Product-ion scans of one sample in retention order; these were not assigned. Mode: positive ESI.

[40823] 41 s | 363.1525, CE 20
59.0612 999
89.0584 13
94.0648 31
102.0562 12
113.0590 31
116.0689 16
129.0538 15
130.0463 91
149.0553 25
179.0783 44
180.0747 15
185.1246 23
188.0925 33
196.0604 23
200.1261 54
214.0767 51
215.1403 26
216.0999 20
256.9562 15
259.8933 19
303.1498 22
363.1514 130

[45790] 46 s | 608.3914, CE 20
89.0593 999
123.0393 289
133.0845 286
174.0719 90
177.1120 250
286.9795 59
315.0801 119
317.0266 133
317.9249 173
345.9164 98
361.0593 284
428.8787 288
431.2364 99
442.9366 303
508.8939 529
518.2127 335
559.1512 152
580.1155 54
591.3803 223
608.3824 141

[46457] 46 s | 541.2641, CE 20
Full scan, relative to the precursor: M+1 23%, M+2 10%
84.9103 95
90.0564 71
137.9765 30
165.9681 25
209.9919 59
212.9541 32
222.9867 43
247.9578 27
320.0239 30
384.9643 39
415.9477 27
419.1276 13
503.0927 6
541.2626 999

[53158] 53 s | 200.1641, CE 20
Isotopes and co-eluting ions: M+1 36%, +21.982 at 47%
53.0419 999
86.0605 910
139.9857 518
156.1404 836

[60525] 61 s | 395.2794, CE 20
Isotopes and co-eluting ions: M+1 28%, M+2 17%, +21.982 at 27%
59.0605 999
81.0689 36
84.9099 38
87.0436 24
91.0556 30
96.0884 29
122.1035 23
137.0455 122
141.1257 33
144.0860 67
145.1011 34
145.9272 74
153.0928 23
165.0539 55
195.1224 86
235.1700 26
257.1044 35
260.1792 50
297.2180 28
315.2307 37
319.2248 22
395.2835 73

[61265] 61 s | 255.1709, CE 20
61.0414 967
98.0233 460
101.0788 749
107.0858 463
111.0432 386
149.1358 999

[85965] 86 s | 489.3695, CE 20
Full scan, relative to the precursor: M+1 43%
59.0617 999
81.0313 114
156.1357 107
184.9921 117
206.9149 231
306.8286 264
327.2520 199
343.1547 171
426.8280 107
430.2749 290
471.1261 199

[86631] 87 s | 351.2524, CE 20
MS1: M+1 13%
59.0616 999
79.9557 397
98.9824 198
113.0959 104
132.9674 298
160.0384 78
186.9119 272
217.1897 148
251.1254 171
319.2219 265
334.2964 740
351.2501 822

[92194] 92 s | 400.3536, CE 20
59.0613 999
60.0569 253
84.0919 335
89.0561 79
157.9522 31
184.0760 89
199.1485 120
228.9006 147
283.2610 201
289.0887 104
296.3012 62
297.2953 39
311.3141 113
382.3163 55

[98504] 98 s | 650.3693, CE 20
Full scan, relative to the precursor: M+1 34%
59.0589 28
86.0959 43
100.0114 73
184.0725 999
340.2861 72
362.9529 30
412.1410 25
476.9231 13
633.8777 35
650.3662 526

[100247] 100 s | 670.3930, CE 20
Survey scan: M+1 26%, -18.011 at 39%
93.0696 35
104.1101 37
184.0726 999
251.0757 64
309.2711 25
338.8918 36
469.9118 95
478.3285 50
496.3385 135
512.3094 31
544.8203 51
566.7615 39
588.2881 32
592.1476 23
634.5394 27
652.3835 246
653.3809 51
661.6801 79
670.3916 378

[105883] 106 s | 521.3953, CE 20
59.0617 999
106.9634 161
216.0641 243
257.1294 81
310.2849 70
332.8845 250
379.1664 394
445.3252 148
461.2693 194
478.1084 91
500.9806 46
501.0970 99

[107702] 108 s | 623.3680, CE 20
59.0601 999
128.9537 157
138.0496 217
139.0439 212
184.0759 71
313.2725 65
337.7558 138
398.8896 189
439.3028 606
451.3046 100
467.1959 43
499.8062 95
509.9525 50
525.8287 246

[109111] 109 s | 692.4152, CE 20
137.0463 109
184.0732 711
232.2364 130
382.1064 36
467.2792 412
561.0659 95
692.4111 999

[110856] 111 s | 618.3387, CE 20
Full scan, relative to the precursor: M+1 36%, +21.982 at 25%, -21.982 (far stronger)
266.2869 76
307.2366 23
324.2209 73
417.2588 78
417.8652 149
435.2717 137
441.2390 48
455.3329 92
500.9179 73
531.2701 96
559.2640 449
601.5063 37
618.3394 999

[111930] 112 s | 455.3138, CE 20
59.0597 349
143.0731 21
154.0499 98
219.0823 140
333.7030 65
369.9631 159
374.3133 63
455.3142 999

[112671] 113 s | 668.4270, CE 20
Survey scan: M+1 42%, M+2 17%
59.0617 45
81.0721 34
85.0995 27
155.0094 26
184.0730 291
252.1859 38
328.9829 14
435.3156 21
468.2948 28
483.3292 29
483.3675 28
509.3402 31
527.3602 30
578.1564 31
593.3077 32
607.3177 21
610.3729 999
610.9905 24
611.1537 35
611.3739 11

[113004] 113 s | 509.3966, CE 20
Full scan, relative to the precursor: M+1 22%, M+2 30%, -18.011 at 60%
59.0607 999
64.9758 110
90.0628 134
100.0755 75
109.0987 76
129.0900 50
199.1048 18
229.1428 81
236.9057 58
300.9870 79
319.2031 129
321.2558 126
364.9771 122

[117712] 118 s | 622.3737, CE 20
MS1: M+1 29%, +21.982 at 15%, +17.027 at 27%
62.9619 48
184.0726 999
304.9389 86
308.2977 20
414.8835 23
511.3267 58
604.3913 58
622.3702 761

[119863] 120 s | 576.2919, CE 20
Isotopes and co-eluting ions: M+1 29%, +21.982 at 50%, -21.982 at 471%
116.1063 347
184.0713 141
265.2631 89
415.2232 128
435.2788 239
464.0993 152
514.7515 163
533.2449 998
576.2848 999

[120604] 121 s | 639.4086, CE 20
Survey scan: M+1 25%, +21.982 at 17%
59.0610 82
123.1199 15
180.9000 21
184.0728 999
185.0775 146
393.2456 51
454.7920 47
455.3036 36
506.4027 17
528.3987 20
629.6199 29
639.4023 289

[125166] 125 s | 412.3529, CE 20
59.0613 999
100.0504 56
128.0710 50
128.1044 40
132.0782 245
137.0471 20
144.9252 43
152.0733 31
164.9793 87
195.1220 32
203.1841 80
241.9779 79
261.0488 30
264.8763 40
334.8925 31
348.3314 46

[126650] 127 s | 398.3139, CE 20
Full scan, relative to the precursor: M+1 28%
59.0607 999
69.0704 31
102.0536 32
104.1043 65
149.0220 409
190.9487 28
209.1587 62
225.1252 72
247.1795 82
286.2222 56
296.1276 30
307.2609 105
314.1408 30
322.2459 23
335.3166 47
340.2621 178
352.3003 41

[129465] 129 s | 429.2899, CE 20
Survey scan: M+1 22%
59.0611 999
60.0657 314
142.0231 22
142.1226 54
243.0883 53
268.2597 470
268.9084 57
311.2958 61
339.2249 79
397.2559 349

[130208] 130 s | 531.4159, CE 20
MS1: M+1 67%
59.0608 999
132.0790 33
146.0867 74
156.0750 133
313.2189 68
355.1838 110
380.9148 85
387.9818 42
428.9061 79
429.7488 73

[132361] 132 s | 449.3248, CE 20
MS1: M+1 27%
59.0614 999
97.0928 46
172.0864 36
175.0742 120
245.2222 22
259.9323 23
262.8949 66
273.1879 48
278.9067 29
292.8756 23
330.9211 27
386.2590 43
391.2692 15
414.3032 29
431.3499 31

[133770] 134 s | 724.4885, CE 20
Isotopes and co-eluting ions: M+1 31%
100.0748 35
127.1247 37
151.0737 137
184.0718 415
206.0530 51
217.0514 104
217.0824 133
299.1504 44
469.3170 85
567.2751 28
574.2762 94
584.3495 72
644.4127 88
664.3907 47
664.5094 66
666.3745 94
666.4335 999
667.4249 47
674.4028 60
692.4136 28
706.9412 31
707.6896 115

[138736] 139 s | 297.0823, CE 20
76.9962 164
80.0487 179
83.0876 117
93.0698 105
95.0858 131
128.9509 193
265.0208 339
265.1536 97
279.1564 159
280.7617 100
281.0491 999

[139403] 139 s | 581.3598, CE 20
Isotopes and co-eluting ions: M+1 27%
59.0606 999
59.0883 27
97.0979 29
107.0857 29
144.0650 43
184.0730 719
185.0786 107
416.8682 54
434.3229 61
454.8658 105
482.2597 72
581.3647 85

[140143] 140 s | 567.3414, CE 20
59.0604 999
85.0669 135
114.0591 44
183.0636 113
210.1446 137
292.1871 106
368.2875 182
386.9154 41
437.3289 131
455.3538 46

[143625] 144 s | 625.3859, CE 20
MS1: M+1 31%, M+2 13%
59.0604 999
167.0847 35
184.0739 91
341.3027 14
417.8431 59
441.3221 53
466.8208 16
483.3264 30
484.3672 19

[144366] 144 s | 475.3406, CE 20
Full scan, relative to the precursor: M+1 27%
59.0604 999
89.0593 16
109.0987 44
138.0618 38
146.9619 35
148.9534 13
153.0368 28
163.0739 35
184.0713 45
201.0514 24
236.1096 13
257.2548 28
293.2455 38
363.1746 12
369.2747 35

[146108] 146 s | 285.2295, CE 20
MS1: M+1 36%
45.0579 165
59.0614 999
270.0495 77

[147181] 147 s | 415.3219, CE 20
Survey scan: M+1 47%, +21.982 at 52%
59.0606 999
80.0553 366
81.0689 326
95.0858 156
143.0832 94
161.1315 192
171.0947 127
190.9445 107
201.1205 134
203.1467 102
203.1814 218
215.1454 89
229.1168 174
233.1539 102
257.1880 290
261.1897 314
285.1840 374
319.2391 106
339.3401 148
351.3094 90
397.3019 158
415.3235 431

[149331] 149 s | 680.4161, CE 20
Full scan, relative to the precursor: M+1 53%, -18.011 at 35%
104.0711 65
123.1178 37
156.1356 82
174.1445 41
184.0722 999
313.2792 46
330.2818 18
465.9697 39
495.3706 15
521.3500 65
524.3784 15
539.3225 62
539.3856 42
608.3803 85
630.3528 70
645.3165 42
680.4130 497

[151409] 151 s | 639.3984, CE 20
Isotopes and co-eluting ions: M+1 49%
59.0604 999
139.0358 76
185.0772 145
186.0764 70
299.2658 30
410.2094 38
455.3328 158
476.1187 26
520.0204 33
581.3698 74
582.3760 45

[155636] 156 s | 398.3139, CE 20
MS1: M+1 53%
57.0698 24
59.0604 999
64.9783 58
73.0656 26
133.1036 76
149.0212 123
157.1055 51
184.0762 79
297.1274 70
298.1589 29
322.2490 61
340.2599 220

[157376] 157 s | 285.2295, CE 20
59.0599 999
59.6253 71
227.1739 176

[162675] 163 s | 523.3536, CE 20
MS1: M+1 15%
59.0608 999
62.9796 17
104.1067 44
105.1093 46
167.9754 33
184.0720 184
185.0773 67
226.8725 10
465.2893 29
481.2222 50
523.3607 125

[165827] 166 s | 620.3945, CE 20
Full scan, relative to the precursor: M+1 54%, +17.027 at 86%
59.0617 62
104.1085 43
134.1163 36
181.8329 28
184.0730 999
231.1256 90
352.8557 84
353.2667 36
355.2639 14
355.2888 88
389.2368 77
397.3164 30
419.8002 56
478.3139 50
558.8867 29
562.3517 52
577.3600 69
620.3932 403

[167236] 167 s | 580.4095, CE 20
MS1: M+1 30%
57.0724 25
59.0593 22
60.0811 24
104.1068 235
118.0887 12
184.0728 299
258.1085 21
341.3022 15
367.3201 14
439.3417 26
504.3403 108
522.3545 999
522.7876 18
523.1931 10
523.3585 116
530.2000 25

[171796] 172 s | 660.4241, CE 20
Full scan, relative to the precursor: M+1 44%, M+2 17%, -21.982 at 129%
60.0784 103
133.0838 31
144.1391 77
184.0725 999
207.9960 74
215.1248 61
217.0478 30
383.2111 83
490.3698 18
491.3634 47
519.3662 49
524.2520 95
601.3440 76
602.7513 14
660.4221 729

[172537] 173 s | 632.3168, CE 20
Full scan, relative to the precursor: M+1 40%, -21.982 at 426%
85.0989 105
128.0674 255
144.9251 72
184.0760 88
207.9981 558
220.9563 129
243.1200 171
347.9812 105
411.2310 52
447.3058 812
447.3422 122
490.9483 141
525.2782 145
545.2837 304
546.2533 210
567.2582 210
632.3180 999

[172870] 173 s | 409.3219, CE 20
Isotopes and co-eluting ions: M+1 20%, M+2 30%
59.0610 999
81.0188 119
95.0891 29
109.0988 47
196.1283 11
215.1277 41
223.1260 31
301.2106 15

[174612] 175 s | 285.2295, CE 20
42.0329 92
59.0616 999
186.0384 120
207.1382 63

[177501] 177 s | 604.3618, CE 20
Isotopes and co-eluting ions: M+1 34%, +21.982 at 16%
135.0401 205
151.0703 64
225.1141 96
239.2314 92
336.2607 47
338.1054 25
366.1226 205
391.2419 47
441.3263 101
463.3407 999
463.7173 79
464.3444 39
492.3349 64
521.9775 25
531.2388 61
532.6659 46
537.3472 28
561.3376 64
562.2772 51
584.2327 93

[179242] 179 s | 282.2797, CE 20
56.0481 254
67.0544 84
86.0572 297
177.1115 151
282.2770 999

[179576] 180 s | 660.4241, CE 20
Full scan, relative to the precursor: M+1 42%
59.0592 147
86.0959 28
100.1179 17
125.0015 22
184.0738 778
185.0780 9
295.2079 23
300.2865 10
333.1025 13
339.2888 24
358.0054 20
439.3016 27
459.2801 20
462.9527 15
491.3712 13
496.0709 31
572.8563 67
594.9512 51
642.7542 11
660.4232 999

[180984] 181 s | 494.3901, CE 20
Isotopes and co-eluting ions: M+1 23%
57.0698 17
59.0605 999
60.0638 144
137.0456 199
138.0494 73
184.0761 53
282.2847 43
283.1783 14
283.2661 24
308.8474 17
363.1287 18
367.2870 13
413.0876 21
435.3336 65
436.0634 35
436.3345 462
437.3444 45

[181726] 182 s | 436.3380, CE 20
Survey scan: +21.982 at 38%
59.0616 128
60.0651 291
69.0704 25
71.0489 77
101.0962 28
137.0453 999
138.0428 216
139.1832 112
152.0623 134
164.9303 47
165.0865 126
172.1184 65
201.1161 56
282.2840 82
318.2447 84
391.1989 80
436.3384 552

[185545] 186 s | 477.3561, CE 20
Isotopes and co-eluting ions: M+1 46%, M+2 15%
59.0611 999
60.0623 151
67.0544 153
89.0597 47
102.0882 50
137.0547 70
149.0941 13
161.0975 57
184.0713 130
207.1189 89
272.0531 33
284.9299 66
310.2834 51
336.3179 105

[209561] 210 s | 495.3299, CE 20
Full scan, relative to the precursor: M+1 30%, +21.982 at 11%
59.0595 256
163.0573 47
184.0707 33
433.9038 19
454.3024 50
495.3284 999

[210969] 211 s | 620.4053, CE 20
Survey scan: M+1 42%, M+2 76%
59.0616 133
124.0767 208
157.0527 73
168.1011 64
292.9606 82
296.0865 144
297.1395 73
340.1473 128
341.3034 270
392.2976 186
393.3037 18
395.3158 71
419.3276 83
453.3555 130
479.3707 35
485.2872 58
491.3714 52
508.3910 24
545.2871 100
562.3477 999
562.6950 47
620.3997 78

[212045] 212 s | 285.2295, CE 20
59.0613 999
64.9803 47
191.0742 48
224.9732 196

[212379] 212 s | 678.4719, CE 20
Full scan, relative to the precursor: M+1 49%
59.0609 480
88.0225 157
184.0730 999
186.9974 101
219.1200 173
240.1050 58
489.3312 204
493.3919 38
574.2832 50
661.4519 55
678.4727 921

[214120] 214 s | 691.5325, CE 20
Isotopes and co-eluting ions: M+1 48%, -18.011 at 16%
138.9454 37
139.0683 53
155.0689 51
184.0760 29
190.9444 12
378.2683 46
437.3555 52
549.2635 37
554.9810 79
603.2507 10
604.3315 35
605.2377 24
606.1558 46
634.3668 55
691.5295 999

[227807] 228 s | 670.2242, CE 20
59.0613 999
184.0737 197
193.0447 118
215.1402 144
265.1819 58
409.4639 82
441.2026 106
462.9302 27
521.3582 51
548.3924 86
572.3794 51
612.4425 109
626.3711 99
661.4039 99

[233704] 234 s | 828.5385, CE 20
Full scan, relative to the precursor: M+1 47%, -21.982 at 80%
59.0616 138
60.0569 73
67.0545 238
98.9857 255
123.0813 58
135.1163 132
184.0732 526
189.0566 73
233.1539 73
390.1017 115
415.2518 74
488.3169 24
507.4817 84
526.3947 322
642.4723 118
687.4839 209
729.7853 154
770.5016 131
828.5377 999

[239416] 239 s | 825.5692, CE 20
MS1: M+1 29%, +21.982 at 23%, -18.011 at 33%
59.0603 497
133.0636 58
184.0719 875
184.9218 56
314.2744 109
508.3662 89
628.3735 52
662.6198 140
679.4312 25
730.6307 73
738.3652 118
750.4676 33
768.5730 52
772.4616 61
773.5535 56
783.2910 76
789.5469 45
793.4913 127
825.5656 999

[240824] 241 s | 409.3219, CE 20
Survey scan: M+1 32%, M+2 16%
59.0611 999
69.0675 68
76.9961 32
82.0200 73
86.0961 37
89.0626 45
123.0619 39
152.1007 32
172.1137 52
190.9348 37
195.1216 125
196.1235 50
204.0888 108
209.0953 22
233.2283 24
349.9036 33

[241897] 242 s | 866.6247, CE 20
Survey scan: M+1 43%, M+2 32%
162.9008 98
184.0761 67
235.0953 149
440.2320 107
480.3684 94
519.1780 61
571.4319 147
602.3784 89
690.8705 173
694.1807 95
721.1801 44
741.0919 77
741.4724 85
742.2323 55
806.5573 56
807.5618 97
808.5657 999
809.5714 55
833.5128 65
834.5166 80
849.5591 68
862.4520 84

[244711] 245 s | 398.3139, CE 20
59.0613 999
121.0983 28
149.0243 244
185.0157 43
322.2499 136
340.2583 415
340.9567 59
363.3031 44

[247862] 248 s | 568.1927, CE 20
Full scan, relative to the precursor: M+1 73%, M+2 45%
59.0614 603
73.0463 303
147.0674 473
193.1218 306
215.9874 328
216.1664 437
221.0815 268
223.0637 982
237.0770 214
238.0760 87
281.0473 999
355.0695 812
356.0686 599
360.8982 99
370.1263 145
371.0973 448
405.1711 175
429.0931 82
438.8400 116
503.1116 96

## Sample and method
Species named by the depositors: Mesocricetus auratus
Mass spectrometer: Agilent 6545 QTOF
This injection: material: Brain; chromatography: Reversed phase; Agilent InfinityLab Poroshell 120 EC-C18 (100 x 3mm,2.7um)
Study: Advanced Lipidomics Using UHPLC-ESI-QTOF-MS/MS Reveals Novel Lipids in Hibernating Syrian Hamsters
